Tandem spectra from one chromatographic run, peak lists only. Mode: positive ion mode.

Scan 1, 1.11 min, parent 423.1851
261.1307	1075
423.1839	10000

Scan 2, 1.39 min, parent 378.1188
226.0671	249
270.0766	316
272.0866	293
288.0826	765
319.1081	800
332.1115	280
360.1070	1642
361.1110	481
378.1185	10000

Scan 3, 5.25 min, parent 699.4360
351.1838	614
353.2298	699
369.1967	10000
370.1993	2651
371.1919	417
387.2065	3645
388.2095	1085
699.4337	1148

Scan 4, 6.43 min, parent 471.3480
86.0979	546
104.1067	2135
124.9990	986
166.0622	271
184.0736	10000
185.0759	858
207.1742	892
219.1391	297
245.1538	1053
249.1492	454
258.1096	273
263.1651	303
285.2442	889
450.2997	462
453.3354	381
468.3109	1401
469.3056	476
471.3476	674

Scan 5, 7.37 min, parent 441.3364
109.0277	475
135.1159	497
145.1001	458
159.1161	531
187.1513	481
189.1625	872
191.1456	598
201.1268	520
203.1394	581
207.1758	1006
217.1237	1621
219.1343	430
405.3123	654
423.3233	2057
424.3288	732
439.3203	10000
441.3364	4041

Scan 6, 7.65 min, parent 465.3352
463.3039	1716
465.3344	10000

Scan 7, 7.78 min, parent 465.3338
154.9438	392
465.3351	10000

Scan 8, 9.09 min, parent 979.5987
683.3559	238
810.6121	205
817.5497	202
979.5956	10000

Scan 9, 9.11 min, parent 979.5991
810.5991	531
811.6041	353
979.5979	10000

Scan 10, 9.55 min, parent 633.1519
224.0667	578
357.0581	502
633.1541	10000

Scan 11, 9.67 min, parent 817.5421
184.0738	1052
319.2235	140
337.2763	262
521.3098	811
522.3206	201
537.3051	610
538.3192	163
814.6274	157
817.5438	10000

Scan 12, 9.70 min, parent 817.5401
184.0740	7637
185.0749	613
299.1480	460
509.2083	548
521.3121	637
537.3049	1403
629.5469	465
630.5682	448
814.6262	525
815.6396	501
817.5464	10000

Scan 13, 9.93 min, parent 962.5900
681.3442	681
682.3502	205
683.3605	594
684.3622	122
799.5392	99
962.5896	10000

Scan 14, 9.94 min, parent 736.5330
482.3114	61
736.5333	10000

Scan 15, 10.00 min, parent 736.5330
482.3086	82
736.5326	10000

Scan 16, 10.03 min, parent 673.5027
184.0709	404
337.2350	779
393.2630	512
533.4568	262
577.5063	160
671.4825	1105
673.5018	10000

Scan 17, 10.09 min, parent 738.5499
738.5493	10000

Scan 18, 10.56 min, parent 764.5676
184.0729	8345
203.0511	515
284.8145	481
597.4415	882
762.6013	619
764.5640	10000

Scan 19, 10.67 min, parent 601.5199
109.1012	1002
119.0848	439
133.0997	467
135.1191	609
149.1321	444
263.2411	809
598.4814	495
601.5231	10000

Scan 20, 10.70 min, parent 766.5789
184.0739	597
590.5471	485
763.5699	715
766.5829	10000

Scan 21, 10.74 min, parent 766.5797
184.0726	737
590.5508	322
766.5802	10000

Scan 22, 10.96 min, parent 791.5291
124.9999	78
184.0735	2042
185.0756	100
335.2567	84
467.2863	75
507.2906	69
509.3169	73
511.2885	973
512.2899	191
513.2982	70
535.2851	1176
536.2900	446
537.2960	128
615.4973	392
616.5023	204
788.6210	98
789.5469	637
791.5279	10000

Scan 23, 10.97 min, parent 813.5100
146.9813	440
184.0723	461
221.0040	425
533.2675	597
535.2819	405
557.2681	1650
558.2686	861
627.5325	784
628.5348	435
751.5283	516
752.5193	673
810.5967	709
811.6008	435
813.5081	10000

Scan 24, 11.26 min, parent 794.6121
484.3251	96
794.6119	10000

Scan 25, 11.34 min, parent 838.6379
837.5610	137
838.6370	10000

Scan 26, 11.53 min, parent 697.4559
80.9490	3147
365.1512	1681
639.4943	10000
640.5017	5503
641.5056	547

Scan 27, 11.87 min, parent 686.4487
158.9618	527
216.9248	392
671.1263	633
671.4448	473
684.4446	405
686.4495	10000

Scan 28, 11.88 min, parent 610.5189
158.9635	518
610.5161	10000

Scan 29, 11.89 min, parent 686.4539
158.9639	1078
216.9257	584
226.9534	573
670.7906	404
671.1160	504
671.4547	457
686.4533	10000

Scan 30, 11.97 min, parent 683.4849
90.9769	514
559.5259	347
615.4957	10000
616.4964	4641
617.5046	931

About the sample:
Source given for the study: food metagenome
Mass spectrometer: maXis
Method: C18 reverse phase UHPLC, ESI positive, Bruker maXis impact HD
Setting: solid material, frozen
Material: Bagel
Extract: ethanol-water (19:1)
Food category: food_source_plant
Title: GFOP - Food - Beverage - Data set 1
